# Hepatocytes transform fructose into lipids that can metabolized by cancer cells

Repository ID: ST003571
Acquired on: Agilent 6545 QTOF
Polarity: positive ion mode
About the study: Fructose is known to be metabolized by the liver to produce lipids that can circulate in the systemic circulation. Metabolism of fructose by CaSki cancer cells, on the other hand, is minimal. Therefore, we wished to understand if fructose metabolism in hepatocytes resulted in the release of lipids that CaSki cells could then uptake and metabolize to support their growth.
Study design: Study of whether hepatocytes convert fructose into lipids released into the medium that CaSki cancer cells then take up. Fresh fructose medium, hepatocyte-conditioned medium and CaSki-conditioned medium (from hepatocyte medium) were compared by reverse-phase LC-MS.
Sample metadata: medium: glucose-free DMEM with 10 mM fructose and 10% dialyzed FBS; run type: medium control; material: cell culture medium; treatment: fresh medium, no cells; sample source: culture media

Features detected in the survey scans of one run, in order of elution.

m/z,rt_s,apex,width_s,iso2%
669.4,798,5.5e2,5,-
726.5,798,4.7e2,4,-
520.4,798,3.2e2,3,-
804.5,798,4.1e2,123,-
507.4,798,3.1e2,6,-
420.3,799,2.8e2,2,-
632.8,800,3.4e2,5,-
660.5,801,3.3e2,7,-
770.8,801,2.5e2,4,-
318.3,802,3.8e2,3,-
752.6,802,4.0e2,21,-
936.6,802,2.9e2,6,-
908.6,802,2.8e2,4,-
836.8,803,2.9e2,9,-
814.8,803,3.2e2,12,-
520.4,804,4.0e2,13,-
224.9,806,5.3e2,191,-
456.8,806,5.0e2,53,-
892.5,807,3.3e2,21,-
792.8,808,3.5e2,12,-
716.4,808,3.4e2,20,-
660.5,812,4.1e2,9,-
632.8,812,2.9e2,3,-
507.4,813,4.0e2,15,-
708.6,813,2.4e2,5,-
304.3,819,5.1e2,6,-
892.5,819,3.2e2,5,-
214.9,821,2.9e2,8,-
836.7,821,2.5e2,8,-
163.0,822,2.9e2,7,-
936.6,823,2.7e2,7,-
579.5,823,4.2e2,6,-
704.5,823,2.9e2,4,-
360.3,824,4.0e2,3,-
236.9,824,3.3e2,18,-
708.6,825,3.8e2,16,-
716.4,829,3.5e2,25,-
441.3,829,4.0e2,6,-
547.8,829,2.9e2,3,-
892.5,830,3.4e2,6,-
434.8,831,2.9e2,4,-
352.4,832,4.5e2,2,-
528.4,832,4.4e2,100,-
339.3,832,3.6e2,9,-
660.5,834,3.8e2,11,-
936.6,836,3.8e2,6,-
892.5,838,3.8e2,3,-
484.4,839,4.1e2,29,-
528.4,839,4.0e2,19,-
892.5,842,3.0e2,3,-
366.4,845,4.2e2,5,-
339.3,846,2.5e2,5,-
484.4,846,3.5e2,3,-
322.9,846,3.1e2,4,-
214.9,846,2.7e2,8,-
352.9,847,4.3e2,4,-
467.4,848,5.9e2,6,-
716.4,850,3.7e2,28,-
660.8,850,6.3e2,9,-
339.3,850,3.1e2,5,-
219.2,851,6.6e2,6,-
829.6,852,4.8e2,5,-
286.9,853,5.8e2,74,-
842.6,853,3.0e2,3,-
864.5,853,2.3e2,4,-
616.5,854,4.3e2,30,-
456.8,854,3.5e2,8,-
434.8,856,3.2e2,4,-
748.5,859,2.8e2,3,-
528.4,862,4.0e2,19,-
227.0,863,3.2e2,5,-
892.5,866,4.1e2,16,-
236.9,868,3.4e2,15,-
704.5,868,3.5e2,11,-
484.4,869,3.5e2,4,-
456.8,869,3.2e2,4,-
440.4,870,3.3e2,7,-
227.0,872,3.7e2,5,-
236.9,876,2.8e2,3,-
824.6,877,4.1e2,15,-
304.3,879,3.2e2,4,-
672.4,879,3.2e2,5,-
776.3,880,3.2e2,7,-
484.8,881,2.8e2,8,-
616.5,883,4.9e2,217,-
332.3,883,2.8e2,6,-
519.4,884,4.4e2,3,-
704.5,885,3.6e2,6,-
456.8,886,3.5e2,4,-
378.3,887,4.6e2,5,-
318.3,887,3.7e2,7,-
679.7,888,6.3e2,4,-
652.4,889,4.8e2,4,-
449.4,891,2.8e2,6,-
704.5,896,3.7e2,7,-
227.0,896,3.3e2,19,-
672.4,896,2.5e2,4,-
697.5,897,5.0e2,4,-
594.8,897,2.8e2,4,-
780.6,897,4.5e2,16,-
691.4,897,3.7e2,3,-
484.4,897,3.4e2,24,-
754.6,898,3.8e2,3,-
653.4,898,3.4e2,3,-
675.4,898,3.1e2,4,-
682.8,898,3.0e2,13,-
741.5,899,6.1e2,6,-
440.4,899,3.4e2,12,-
284.3,900,4.7e2,11,-
634.5,902,2.3e2,6,-
305.3,903,3.4e2,3,-
616.8,903,3.3e2,15,-
748.5,904,3.5e2,3,-
660.5,906,5.1e2,132,-
227.0,906,4.0e2,17,-
449.4,906,3.8e2,12,-
318.3,908,3.6e2,5,-
447.3,909,3.3e2,6,-
704.5,909,2.9e2,7,-
367.4,911,3.8e2,3,-
736.6,912,4.5e2,13,-
288.9,913,3.0e2,6,-
528.4,913,5.1e2,92,-
660.8,913,3.0e2,10,-
553.4,917,3.2e2,4,-
447.3,921,2.5e2,3,-
569.4,921,4.8e2,4,-
484.4,923,3.4e2,6,-
322.9,925,2.7e2,6,-
638.8,926,3.3e2,9,-
163.0,926,2.8e2,7,-
456.8,926,3.5e2,5,-
610.6,927,2.6e2,3,-
422.4,928,4.1e2,3,-
288.9,928,3.9e2,3,-
236.9,930,2.8e2,4,-
502.4,930,5.6e2,7,-
892.5,930,3.5e2,36,-
486.4,931,4.6e2,3,-
284.3,931,3.5e2,11,-
464.4,933,3.4e2,2,-
440.4,933,3.4e2,7,-
716.4,934,4.3e2,68,-
304.3,935,3.8e2,15,-
848.5,937,4.9e2,205,-
288.9,938,3.6e2,12,-
704.5,938,3.0e2,5,-
484.4,939,3.7e2,11,-
892.5,940,2.9e2,3,-
936.6,943,3.0e2,12,-
322.9,944,2.9e2,2,-
892.5,947,3.6e2,6,-
716.4,948,3.6e2,13,-
704.5,949,3.0e2,2,-
332.3,950,4.5e2,7,-
318.3,950,4.0e2,5,-
224.9,953,3.9e2,3,-
465.4,954,6.5e2,5,-
322.9,954,2.5e2,4,-
566.5,955,4.5e2,5,-
284.3,957,3.7e2,4,-
704.5,959,3.0e2,6,-
224.9,960,3.7e2,4,-
288.9,961,3.3e2,8,-
852.7,961,4.7e2,9,-
484.4,964,3.7e2,45,-
908.6,964,3.0e2,3,-
716.4,965,3.8e2,37,-
672.4,966,3.2e2,6,-
396.9,969,2.8e2,3,-
304.3,969,3.0e2,9,-
704.5,969,2.9e2,6,-
808.6,972,6.2e2,4,-
164.9,973,3.0e2,4,-
672.4,973,2.7e2,6,-
396.9,974,3.2e2,3,-
224.9,976,3.7e2,10,-
332.3,977,5.6e2,6,-
304.3,977,3.2e2,5,-
748.5,977,2.4e2,2,-
808.7,977,4.4e2,6,-
849.5,979,2.5e2,5,-
936.6,981,2.6e2,2,-
704.5,982,3.4e2,9,-
304.3,982,3.9e2,7,-
673.5,985,4.9e2,23,-
454.4,985,3.1e2,4,-
864.5,989,3.3e2,3,-
332.3,990,4.0e2,7,-
677.6,992,4.6e2,13,-
288.9,992,3.7e2,34,-
764.6,993,4.3e2,9,-
748.5,993,2.9e2,7,-
672.4,994,3.2e2,4,-
440.4,994,3.1e2,4,-
704.5,994,3.8e2,25,-
304.3,995,4.8e2,11,-
418.9,996,3.8e2,4,-
501.4,996,2.7e2,4,-
638.6,1001,6.9e2,5,-
892.5,1001,4.2e2,90,-
440.4,1001,2.4e2,4,-
484.4,1002,3.9e2,16,-
540.4,1002,3.1e2,3,-
716.4,1002,3.1e2,8,-
672.4,1003,3.0e2,4,-
669.6,1003,4.9e2,3,-
418.9,1003,3.4e2,9,-
668.6,1004,6.6e2,7,-
660.5,1006,4.7e2,160,-
744.5,1006,3.0e2,4,-
304.3,1012,3.4e2,11,-
286.9,1013,4.6e2,9,-
936.6,1014,2.8e2,6,-
284.3,1016,3.4e2,4,-
864.5,1020,3.0e2,2,-
486.4,1021,3.6e2,3,-
926.3,1022,5.3e2,4,-
288.9,1022,4.9e2,23,-
597.5,1023,4.4e2,3,-
156.1,1023,4.2e2,7,-
751.5,1023,3.9e2,10,-
1199.8,1023,5.7e2,4,-
263.2,1024,6.3e2,7,-
924.3,1024,5.4e2,4,-
925.3,1024,5.2e2,4,-
746.6,1024,3.2e2,3,-
590.5,1024,2.7e2,3,-
566.6,1024,5.2e2,4,-
247.2,1024,3.8e2,5,-
773.6,1024,3.5e2,7,-
371.3,1025,7.0e2,4,-
781.6,1025,6.7e2,6,-
563.6,1025,6.5e2,8,-
427.4,1025,4.4e2,5,-
1197.8,1025,3.7e2,3,-
686.6,1025,4.8e2,5,-
286.9,1026,4.0e2,18,-
391.3,1026,4.9e2,8,-
772.6,1027,5.3e2,12,-
383.3,1027,4.0e2,5,-
212.2,1027,3.6e2,4,-
239.1,1027,3.2e2,4,-
980.6,1027,2.9e2,5,-
285.3,1027,5.4e2,5,-
440.4,1028,4.3e2,18,-
778.6,1028,3.6e2,9,-
672.4,1029,3.3e2,4,-
716.4,1030,4.0e2,20,-
501.4,1033,3.0e2,7,-
694.5,1036,4.2e2,6,-
708.5,1036,3.6e2,3,-
748.5,1036,3.2e2,7,-
346.3,1036,3.3e2,4,-
650.6,1037,4.8e2,6,-
651.6,1038,3.5e2,7,-
582.5,1039,6.5e2,6,-
672.4,1039,2.9e2,8,-
665.6,1039,4.6e2,14,-
617.5,1040,4.9e2,4,-
284.3,1040,3.2e2,5,-
936.6,1042,3.0e2,3,-
761.6,1042,3.8e2,4,-
820.5,1042,2.7e2,4,-
286.9,1043,3.4e2,9,-
673.5,1043,5.9e2,6,-
704.5,1043,4.1e2,36,-
687.6,1044,4.3e2,6,-
716.4,1045,4.7e2,49,-
440.4,1045,3.2e2,11,-
836.7,1046,3.5e2,6,-
530.4,1048,6.4e2,5,-
810.6,1049,4.1e2,9,-
936.6,1049,2.9e2,5,-
216.9,1050,3.5e2,5,-
164.9,1054,3.6e2,8,-
497.4,1055,6.8e2,6,-
492.4,1056,4.5e2,4,-
864.5,1057,4.2e2,4,-
792.6,1057,3.0e2,3,-
286.9,1058,3.0e2,5,-
936.6,1064,3.1e2,3,-
286.9,1066,3.2e2,9,-
666.6,1068,5.8e2,6,-
696.6,1069,4.3e2,5,-
202.9,1069,2.4e2,2,-
484.4,1070,4.3e2,121,-
643.3,1071,5.6e2,4,-
892.5,1072,3.6e2,30,-
748.5,1073,4.2e2,20,-
216.9,1075,3.2e2,7,-
304.3,1076,3.8e2,11,-
936.6,1076,2.7e2,9,-
704.5,1079,3.9e2,14,-
164.9,1079,3.7e2,12,-
286.9,1079,3.2e2,6,-
786.6,1079,2.8e2,4,-
202.9,1080,2.7e2,5,-
601.4,1083,3.3e2,4,-
585.4,1084,6.7e2,5,-
892.5,1084,3.4e2,4,-
199.0,1084,3.4e2,19,-
761.6,1086,5.7e2,5,-
202.9,1088,3.0e2,4,-
199.0,1090,2.9e2,3,-
304.3,1093,3.3e2,10,-
936.6,1093,2.6e2,4,-
164.9,1094,3.1e2,4,-
286.9,1094,3.0e2,6,-
716.4,1096,4.1e2,30,-
792.6,1096,2.7e2,7,-
672.4,1096,2.3e2,3,-
892.5,1097,4.2e2,22,-
639.5,1097,3.4e2,4,-
748.5,1098,3.5e2,5,-
216.9,1101,4.8e2,25,-
936.6,1103,2.3e2,5,-
672.4,1103,3.1e2,6,-
528.4,1106,5.0e2,159,-
304.3,1108,2.8e2,5,-
164.9,1110,3.3e2,8,-
778.7,1111,3.8e2,5,-
514.4,1111,6.7e2,7,-
788.6,1113,3.9e2,4,-
748.5,1114,4.7e2,8,-
788.6,1114,4.4e2,3,-
675.5,1114,3.1e2,3,-
159.0,1116,4.5e2,17,-
716.4,1117,3.5e2,14,-
788.6,1118,4.1e2,4,-
936.6,1119,3.3e2,16,-
374.4,1119,6.5e2,7,-
559.5,1119,5.7e2,10,-
892.5,1119,4.0e2,12,-
704.5,1124,4.3e2,41,-
616.5,1126,4.5e2,50,-
792.6,1128,6.5e2,3,-
770.4,1130,5.8e2,6,-
1325.9,1130,2.8e2,2,-
607.4,1130,5.0e2,6,-
821.4,1131,2.6e2,3,-
936.6,1132,2.3e2,5,-
159.0,1135,5.5e2,31,-
704.5,1135,2.8e2,3,-
559.5,1138,2.6e2,3,-
216.9,1139,3.2e2,13,-
284.3,1140,2.4e2,3,-
892.5,1142,3.7e2,8,-
748.5,1142,3.1e2,4,-
615.5,1143,4.0e2,4,-
936.6,1143,2.6e2,4,-
714.6,1146,3.1e2,3,-
767.6,1149,3.2e2,7,-
641.5,1149,4.4e2,4,-
484.4,1151,4.0e2,27,-
722.5,1151,3.1e2,3,-
766.6,1152,6.1e2,14,-
936.6,1152,3.2e2,5,-
892.5,1152,3.7e2,35,-
722.5,1156,3.8e2,6,-
748.5,1156,3.5e2,11,-
714.6,1156,5.7e2,6,-
779.8,1156,2.7e2,3,-
564.4,1157,3.6e2,3,-
674.6,1157,4.3e2,2,-
164.9,1158,3.3e2,5,-
936.6,1161,2.8e2,3,-
388.4,1162,3.4e2,4,-
304.3,1163,2.9e2,4,-
164.9,1165,2.8e2,3,-
716.4,1166,3.2e2,3,-
440.4,1166,2.9e2,6,-
159.0,1171,3.9e2,8,-
792.6,1171,2.7e2,2,-
603.5,1172,6.7e2,7,-
569.4,1172,3.6e2,4,-
686.4,1173,2.7e2,4,-
716.4,1173,3.9e2,12,-
936.6,1175,3.3e2,11,-
700.4,1176,2.9e2,4,-
159.0,1177,3.9e2,10,-
805.5,1178,2.6e2,4,-
484.4,1179,3.8e2,18,-
748.5,1181,2.9e2,5,-
864.5,1185,2.4e2,5,-
177.0,1186,3.3e2,9,-
766.6,1186,2.7e2,6,-
283.3,1188,6.1e2,7,-
892.5,1188,3.7e2,4,-
617.5,1190,4.1e2,7,-
686.2,1193,4.3e2,3,-
684.2,1193,6.3e2,6,-
748.5,1193,3.1e2,9,-
652.7,1196,3.4e2,9,-
766.6,1196,3.1e2,3,-
164.9,1197,3.4e2,3,-
788.5,1197,2.7e2,3,-
159.0,1197,3.0e2,4,-
440.4,1197,2.9e2,5,-
618.6,1199,6.8e2,5,-
